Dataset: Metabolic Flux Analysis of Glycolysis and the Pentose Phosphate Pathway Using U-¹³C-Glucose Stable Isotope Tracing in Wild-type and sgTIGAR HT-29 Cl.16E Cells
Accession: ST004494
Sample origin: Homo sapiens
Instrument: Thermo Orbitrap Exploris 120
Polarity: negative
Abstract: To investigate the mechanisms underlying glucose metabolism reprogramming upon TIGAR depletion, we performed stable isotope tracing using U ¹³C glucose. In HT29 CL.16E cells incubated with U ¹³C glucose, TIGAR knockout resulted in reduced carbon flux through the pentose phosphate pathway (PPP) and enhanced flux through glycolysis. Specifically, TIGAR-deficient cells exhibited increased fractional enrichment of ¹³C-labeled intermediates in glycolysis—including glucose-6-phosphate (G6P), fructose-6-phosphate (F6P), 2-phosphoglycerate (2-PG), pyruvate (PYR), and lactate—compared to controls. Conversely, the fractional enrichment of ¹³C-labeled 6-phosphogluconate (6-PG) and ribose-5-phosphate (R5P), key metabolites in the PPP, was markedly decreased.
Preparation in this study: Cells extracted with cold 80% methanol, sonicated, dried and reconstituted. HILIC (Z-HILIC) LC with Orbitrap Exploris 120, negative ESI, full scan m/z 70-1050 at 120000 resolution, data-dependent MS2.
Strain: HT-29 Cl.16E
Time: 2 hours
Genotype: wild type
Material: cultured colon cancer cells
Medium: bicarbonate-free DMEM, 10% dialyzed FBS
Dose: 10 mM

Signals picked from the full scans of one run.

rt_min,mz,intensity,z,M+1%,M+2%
5.12,568.2050,5.8e5,-,-,-
5.12,697.0957,5.1e5,1,22,-
5.12,203.0867,4.4e5,-,-,-
5.12,556.1648,3.6e5,1,22,-
5.12,463.9865,3.1e5,1,22,-
5.12,272.0073,2.9e5,-,-,-
5.12,688.2069,2.6e5,1,31,-
5.12,637.0749,1.9e5,1,19,-
5.13,201.0255,1.6e6,-,-,-
5.13,112.9856,2.1e5,-,-,-
5.13,607.1839,8.2e5,1,25,8
5.13,460.0578,6.2e5,-,-,-
5.13,89.0244,4.4e5,-,-,-
5.13,134.0473,2.8e5,-,-,-
5.14,624.0641,3.6e5,-,-,-
5.14,416.1448,3.1e5,-,-,-
5.15,112.0517,4.9e5,-,-,-
5.15,203.0231,2.5e5,-,-,-
5.17,223.0200,5.7e5,1,8,-
5.17,469.0292,4.2e5,-,-,-
5.17,116.9725,3.6e5,-,-,-
5.17,551.0324,3.6e5,1,19,-
5.17,633.0354,2.5e5,-,-,-
5.17,738.9998,1.9e5,-,-,-
5.17,305.0231,8.6e5,1,10,-
5.17,509.0218,1.9e5,1,15,-
5.17,272.8832,2.0e5,-,-,-
5.18,194.9059,1.3e6,-,-,-
5.18,116.9286,1.2e6,-,-,-
5.18,134.8947,4.4e5,-,-,-
5.18,574.9936,3.5e5,-,-,-
5.18,387.0262,7.0e5,-,-,-
5.18,656.9967,3.8e5,1,19,-
5.18,134.0472,2.4e5,-,-,-
5.18,427.0187,2.0e5,-,-,-
5.19,492.9905,2.8e5,1,14,-
5.19,328.9843,1.9e5,1,12,-
5.19,410.9874,4.0e5,1,10,-
5.19,116.9725,3.8e5,-,-,-
5.20,143.9915,7.7e5,-,-,-
5.21,345.0155,2.4e5,-,-,-
5.22,134.8947,4.3e5,-,-,-
5.23,168.9894,3.9e5,-,-,-
5.23,346.0558,1.1e6,1,16,-
5.23,351.0726,4.1e5,1,30,-
5.23,142.0203,2.8e5,-,-,-
5.24,350.0404,3.1e5,1,13,-
5.24,514.0466,1.9e5,1,21,14
5.25,328.0586,6.4e5,1,11,15
5.25,134.8947,4.4e5,-,-,-
5.25,112.0517,4.1e5,-,-,-
5.25,432.0435,2.4e5,1,19,17
5.25,267.0722,2.0e5,-,-,-
5.26,78.9591,1.4e6,-,-,-
5.26,110.9853,4.0e5,-,-,-
5.26,195.9058,2.2e5,1,12,-
5.26,296.9734,2.8e5,-,-,-
5.26,194.9059,1.4e6,-,-,-
5.26,378.9764,2.0e5,1,14,-
5.27,161.0456,8.0e5,1,8,7
5.27,99.0452,2.5e5,-,-,-
5.27,664.1178,4.3e5,1,24,-
5.28,201.0255,1.6e6,-,-,-
5.28,134.8947,4.4e5,-,-,-
5.28,116.9725,3.7e5,-,-,-
5.29,168.9894,3.5e5,-,-,-
5.31,74.0248,2.0e5,-,-,-
5.31,154.0622,1.1e6,1,9,-
5.31,239.0398,5.3e5,1,10,-
5.31,321.1304,3.8e5,1,15,-
5.31,806.0795,2.9e5,1,24,-
5.31,640.1943,1.9e5,1,23,-
5.32,744.1054,7.4e5,1,27,6
5.32,644.0391,7.4e5,1,21,-
5.32,689.1005,3.7e5,1,20,-
5.32,724.0764,3.5e5,1,34,-
5.32,726.0426,2.6e5,1,24,-
5.32,649.0558,2.0e5,1,27,-
5.32,684.0839,1.3e6,1,24,-
5.32,562.0358,1.1e6,1,22,5
5.32,134.0472,4.5e5,1,15,-
5.32,567.0526,3.7e5,-,-,-
5.32,103.0594,2.9e5,-,-,-
5.32,749.1223,1.9e5,1,30,-
5.33,550.0874,1.1e6,1,27,9
5.33,149.0559,8.8e5,-,-,-
5.33,672.1354,6.2e5,1,31,13
5.33,231.0235,1.4e6,1,9,-
5.33,133.0144,1.4e6,-,-,-
5.33,233.0303,5.0e5,1,21,21
5.33,250.0309,5.0e5,-,-,-
5.33,73.5673,4.2e5,-,-,-
5.33,165.0405,2.9e5,-,-,-
5.33,544.0674,2.4e5,-,-,-
5.33,136.8917,2.3e5,-,-,-
5.33,666.1153,1.9e5,-,-,-
5.33,252.0376,1.9e5,-,-,-
5.34,131.0453,9.6e5,-,-,-
5.34,105.0661,7.0e5,-,-,-
5.34,89.0244,5.2e5,-,-,-
5.34,858.1354,3.7e5,-,-,-
5.34,135.0210,2.2e5,-,-,-
5.34,171.0411,2.1e5,-,-,-
5.34,1024.1604,2.0e5,-,-,-
5.34,853.1187,1.0e6,1,35,42
5.34,195.0510,6.6e5,-,-,-
5.34,836.1539,6.1e5,1,38,32
5.34,112.0517,5.6e5,-,-,-
5.34,421.1577,3.8e5,-,-,-
5.34,74.0244,2.5e5,-,-,-
5.34,261.0728,2.2e5,-,-,-
5.35,831.1373,1.7e6,1,33,40
5.35,115.0037,1.2e6,-,-,-
5.35,170.0345,1.1e6,-,-,-
5.35,809.1550,8.6e5,1,27,41
5.35,308.0988,6.1e5,-,-,-
5.35,528.0799,4.2e5,1,48,-
5.35,1022.1532,3.9e5,-,-,-
5.35,247.9778,3.8e5,-,-,-
5.35,814.1719,3.3e5,-,-,-
5.35,552.0685,3.3e5,-,-,-
5.35,290.0882,2.1e5,-,-,-
5.35,359.0448,1.7e6,1,16,-
5.35,231.0986,9.2e5,-,-,-
5.35,532.0935,3.7e5,-,-,-
5.35,158.9391,3.3e5,-,-,-
5.35,331.0549,2.9e5,-,-,-
5.35,186.9808,2.7e5,-,-,-
5.35,172.0413,2.3e5,-,-,-
5.35,139.9810,2.1e5,-,-,-
5.35,194.9969,2.0e5,-,-,-
5.35,84.0455,1.9e5,-,-,-
5.36,361.0515,1.5e6,1,24,-
5.36,133.0521,1.0e6,-,-,-
5.36,185.9774,9.6e5,-,-,-
5.36,200.9863,8.6e5,-,-,-
5.36,106.0695,7.9e5,-,-,-
5.36,165.9602,6.9e5,-,-,-
5.36,129.0194,6.8e5,-,-,-
5.36,530.0864,6.7e5,1,40,-
5.36,363.0582,5.4e5,-,-,-
5.36,314.1190,5.0e5,-,-,-
5.36,168.9894,4.4e5,-,-,-
5.36,227.9606,4.3e5,-,-,-
5.36,85.0295,4.0e5,-,-,-
5.36,277.9974,3.7e5,-,-,-
5.36,184.9709,3.2e5,-,-,-
5.36,100.0404,3.0e5,-,-,-
5.36,550.0621,2.7e5,-,-,-
5.36,721.1030,2.5e5,-,-,-
5.36,810.1247,2.4e5,-,-,-
5.36,117.0102,1.3e6,-,-,-
5.36,201.0710,1.2e6,1,15,21
5.36,245.9711,9.6e5,-,-,-
5.36,341.0763,7.4e5,-,-,-
5.36,632.2041,6.4e5,-,-,-
5.36,221.0771,4.7e5,-,-,-
5.36,87.0088,4.7e5,-,-,-
5.36,171.0379,3.9e5,-,-,-
5.36,633.0907,3.7e5,-,-,-
5.36,353.0368,3.3e5,-,-,-
5.36,342.0796,2.9e5,-,-,-
5.36,606.9085,2.6e5,-,-,-
5.36,377.0256,1.9e5,-,-,-
5.36,442.0729,7.1e5,-,-,-
5.36,644.2444,7.0e5,-,-,-
5.36,464.0551,6.3e5,-,-,-
5.36,78.9590,5.4e5,-,-,-
5.36,330.0766,4.8e5,-,-,-
5.36,112.0122,4.7e5,-,-,-
5.36,444.0774,3.8e5,-,-,-
5.36,101.0244,3.0e5,-,-,-
5.36,84.9907,2.2e5,-,-,-
5.37,372.9633,1.1e6,-,-,-
5.37,305.0789,1.1e6,-,-,-
5.37,304.0754,1.0e6,-,-,-
5.37,218.0670,7.7e5,-,-,-
5.37,306.0821,4.5e5,1,33,-
5.37,808.1188,3.2e5,-,-,-
5.37,265.1479,2.7e5,-,-,-
5.37,120.0316,2.7e5,-,-,-
5.37,516.0710,2.5e5,-,-,-
5.37,228.0365,2.2e5,-,-,-
5.37,323.0473,1.5e6,1,17,-
5.37,239.0772,1.3e6,-,-,-
5.37,345.0292,1.2e6,1,20,-
5.37,325.0540,9.9e5,1,35,-
5.37,347.0358,5.4e5,-,-,-
5.37,204.0513,5.0e5,-,-,-
5.37,327.0607,4.0e5,-,-,-
5.37,379.1358,3.7e5,-,-,-
5.37,502.0552,3.5e5,1,37,-
5.37,500.0485,3.4e5,-,-,-
5.37,348.0392,2.8e5,-,-,-
5.37,154.9986,2.7e5,-,-,-
5.37,621.0803,2.5e5,-,-,-
5.37,817.1212,2.0e5,-,-,-
5.38,428.0574,9.4e5,-,-,-
5.38,404.5587,7.1e5,-,-,-
5.38,72.0172,6.4e5,-,-,-
5.38,403.5555,4.5e5,-,-,-
5.38,607.0650,2.5e5,-,-,-
5.38,74.0248,2.4e5,-,-,-
5.38,679.0567,2.2e5,-,-,-
5.38,118.0138,1.5e6,-,-,-
5.38,133.0274,6.3e5,-,-,-
5.38,450.0395,4.7e5,-,-,-
5.38,248.9689,4.4e5,-,-,-
5.38,605.0588,3.3e5,-,-,-
5.38,430.0640,3.2e5,-,-,-
5.38,293.0698,3.2e5,-,-,-
5.39,125.9653,8.4e5,-,-,-
5.39,72.0091,6.3e5,-,-,-
5.39,117.0298,6.2e5,-,-,-
5.39,231.9554,5.1e5,-,-,-
5.39,136.0412,4.3e5,-,-,-
5.39,119.0171,4.1e5,-,-,-
5.39,126.9687,3.5e5,-,-,-
5.39,189.0041,2.6e5,-,-,-
5.39,70.0298,2.2e5,-,-,-
5.39,348.9942,2.0e5,-,-,-
5.39,291.0632,1.5e6,-,-,-
5.39,311.0384,1.2e6,-,-,-
5.39,292.0666,7.3e5,-,-,-
5.39,73.0206,6.9e5,-,-,-
5.39,346.9874,5.0e5,-,-,-
5.39,99.9258,4.4e5,-,-,-
5.39,643.0598,4.4e5,1,59,47
5.39,78.9591,3.8e5,-,-,-
5.39,214.0208,3.3e5,-,-,-
5.39,193.0354,3.0e5,-,-,-
5.39,113.0155,3.0e5,-,-,-
5.39,195.0331,3.0e5,-,-,-
5.39,321.9853,2.8e5,-,-,-
5.39,284.0542,2.7e5,-,-,-
5.39,343.0194,2.6e5,-,-,-
5.39,72.9931,2.4e5,-,-,-
5.39,156.0189,2.3e5,-,-,-
5.39,325.0056,2.2e5,-,-,-
5.39,259.0129,2.0e5,-,-,-
5.39,169.9551,1.8e5,-,-,-
5.40,115.9207,1.0e6,-,-,-
5.40,143.9758,9.1e5,-,-,-
5.40,312.0417,5.7e5,-,-,-
5.40,313.0450,3.5e5,-,-,-
5.40,490.0461,3.1e5,-,-,-
5.40,663.0345,2.4e5,-,-,-
5.40,666.0446,2.4e5,-,-,-
5.40,511.0250,2.3e5,-,-,-
5.40,314.0484,1.9e5,-,-,-
5.40,667.0477,1.9e5,-,-,-
5.40,333.0203,1.2e6,-,-,-
5.40,265.0331,7.4e5,-,-,-
5.40,486.0329,6.6e5,-,-,-
5.40,334.0237,6.1e5,-,-,-
5.40,488.0395,5.7e5,-,-,-
5.40,194.9058,5.1e5,-,-,-
5.40,84.9387,4.2e5,-,-,-
5.40,508.0149,3.7e5,-,-,-
5.40,641.0531,3.6e5,-,-,-
5.40,489.0431,3.5e5,-,-,-
5.40,510.0216,3.0e5,-,-,-
5.40,335.0271,3.0e5,-,-,-
5.40,820.0608,1.9e5,1,71,53
5.40,307.1147,1.4e6,1,12,-
5.40,144.9792,3.2e5,-,-,-
5.40,272.0541,2.2e5,-,-,-
5.40,294.9934,2.0e5,-,-,-
5.41,133.0143,1.8e6,1,7,-
5.41,154.0122,5.8e5,1,13,-
5.42,231.0622,3.4e5,-,-,-
5.42,261.0728,2.2e5,-,-,-
5.42,233.0690,2.0e5,-,-,-
5.42,263.0796,1.8e5,-,-,-
5.42,217.0078,1.3e6,1,8,-
5.42,134.8947,8.2e5,-,-,-
5.42,102.0561,7.0e5,-,-,-
5.42,647.2546,4.1e5,-,-,-
5.42,219.0146,4.0e5,-,-,-
5.42,280.1038,3.9e5,1,14,-
5.42,85.0043,3.3e5,-,-,-
5.42,238.0220,2.0e5,-,-,-
5.42,220.0179,1.8e5,1,23,-
5.43,236.0152,7.6e5,-,-,-
5.43,357.1038,4.9e5,1,18,-
5.43,323.0287,5.9e5,1,10,25
5.44,318.0184,3.3e5,-,-,-
5.44,133.0336,6.9e5,-,-,-
5.44,154.0622,5.5e5,1,6,-
5.44,143.9914,2.5e5,-,-,-
5.45,310.0770,4.4e5,1,12,-
5.45,116.9286,1.0e6,-,-,-
5.46,243.0623,3.0e5,1,14,-
5.46,239.0398,2.1e5,-,-,-
5.46,257.0780,2.1e5,-,-,-
5.46,400.0214,1.9e5,-,-,-
5.47,193.0354,3.2e5,1,12,-
5.47,199.0555,2.8e5,-,-,-
5.49,168.9894,3.7e5,-,-,-
5.49,334.1257,7.6e5,1,16,-
5.49,272.8832,2.3e5,-,-,-
5.50,223.0200,3.2e5,-,-,-
5.50,188.0565,2.4e5,-,-,-
5.51,116.9286,1.1e6,-,-,-
5.51,194.9059,1.8e6,-,-,-
5.51,469.0293,2.1e5,-,-,-
5.52,387.0262,3.7e5,1,13,-
5.52,195.9058,2.8e5,-,-,-
5.53,116.9725,3.0e5,-,-,-
5.53,154.9474,1.9e5,-,-,-
5.53,305.0231,4.8e5,-,-,-
5.53,410.9874,2.2e5,-,-,-
5.54,143.9915,6.3e5,-,-,-
5.54,130.0510,2.0e5,-,-,-
5.54,174.0408,1.3e6,1,8,-
5.54,168.9894,3.7e5,-,-,-
5.54,78.9590,2.5e5,-,-,-
5.54,96.9696,2.0e5,-,-,-
5.54,114.0197,1.9e5,-,-,-
5.55,75.0362,4.7e5,-,-,-
5.56,75.0362,1.7e6,-,-,-
5.56,174.0165,2.6e5,-,-,-
5.56,221.0044,2.5e5,-,-,-
5.56,282.0385,2.4e5,-,-,-
5.56,239.1150,2.4e5,1,13,-
5.56,201.9969,2.0e5,-,-,-
5.57,99.0088,1.3e6,1,6,23
5.57,120.0294,1.3e6,-,-,-
5.57,74.0329,1.3e6,-,-,-
5.57,121.0328,4.4e5,-,-,-
5.57,280.0204,1.8e5,-,-,-
5.57,191.0197,9.9e5,-,-,-
5.57,132.0303,6.7e5,-,-,-
5.57,76.0396,3.7e5,-,-,-
5.58,258.0385,1.2e6,-,-,-
5.58,343.0911,7.7e5,1,10,-
5.58,171.0064,5.9e5,-,-,-
5.58,216.9446,4.2e5,-,-,-
5.58,273.9417,3.5e5,-,-,-
5.58,352.0565,3.2e5,-,-,-
5.58,243.0276,2.4e5,-,-,-
5.58,111.0088,1.5e6,1,13,-
5.58,650.0376,9.5e5,1,22,-
5.58,134.8947,8.7e5,-,-,-
5.58,229.0118,6.1e5,-,-,-
5.58,643.0608,5.1e5,-,-,-
5.58,658.0649,4.8e5,-,-,-
5.58,192.0231,2.9e5,-,-,-
5.58,961.6061,2.7e5,-,-,-
5.58,87.0088,2.3e5,-,-,-
5.58,634.5774,2.2e5,-,-,-
5.58,211.0013,2.2e5,-,-,-
5.58,950.6137,1.9e5,-,-,-
5.58,633.5744,1.8e5,-,-,-
5.59,632.0696,9.4e5,1,63,-
5.59,111.0200,9.0e5,-,-,-
5.59,705.9997,6.3e5,-,-,-
5.59,684.0517,6.2e5,-,-,-
5.59,78.9590,6.0e5,-,-,-
5.59,641.1012,5.9e5,1,17,22
5.59,714.0260,3.9e5,-,-,-
5.59,644.0300,3.9e5,1,26,-
5.59,563.0685,3.9e5,-,-,-
5.59,130.0874,3.8e5,-,-,-
5.59,628.5572,3.5e5,-,-,-
5.59,500.0671,3.1e5,-,-,-
5.59,158.9391,3.1e5,-,-,-
5.59,134.0472,3.0e5,-,-,-
5.59,652.0569,2.8e5,-,-,-
5.59,645.5683,2.6e5,2,63,-
5.59,653.0476,2.6e5,2,50,-
5.59,738.0615,2.6e5,1,56,-
5.59,712.0194,2.6e5,-,-,-
5.59,632.5713,2.6e5,-,-,-
5.59,690.0717,2.3e5,-,-,-
5.59,234.0287,1.9e5,-,-,-
5.59,756.0420,1.8e5,-,-,-
5.59,302.5335,1.6e6,2,26,-
5.59,203.0866,1.3e6,-,-,-
5.59,306.5469,1.1e6,-,-,-
5.59,305.5436,8.2e5,-,-,-
5.59,201.0710,7.4e5,1,11,14
5.59,692.0786,4.4e5,-,-,-
5.59,639.0928,4.2e5,1,50,-
5.59,639.0476,4.1e5,2,39,-
5.59,502.0736,3.7e5,-,-,-
5.59,642.0574,3.4e5,2,61,-
5.59,571.0955,3.3e5,-,-,-
5.59,656.0581,3.0e5,1,66,-
5.59,203.0230,3.0e5,-,-,-
5.59,179.0561,3.0e5,-,-,-
5.59,309.0554,2.8e5,-,-,-
5.59,173.0091,2.8e5,-,-,-
5.59,85.0043,2.7e5,-,-,-
5.59,151.5198,2.4e5,-,-,-
5.59,558.0645,2.4e5,-,-,-
5.59,569.0881,2.1e5,-,-,-
5.59,963.6103,1.9e5,2,86,-
5.59,635.5815,1.9e5,1,60,81
5.59,710.0606,8.1e5,1,21,10
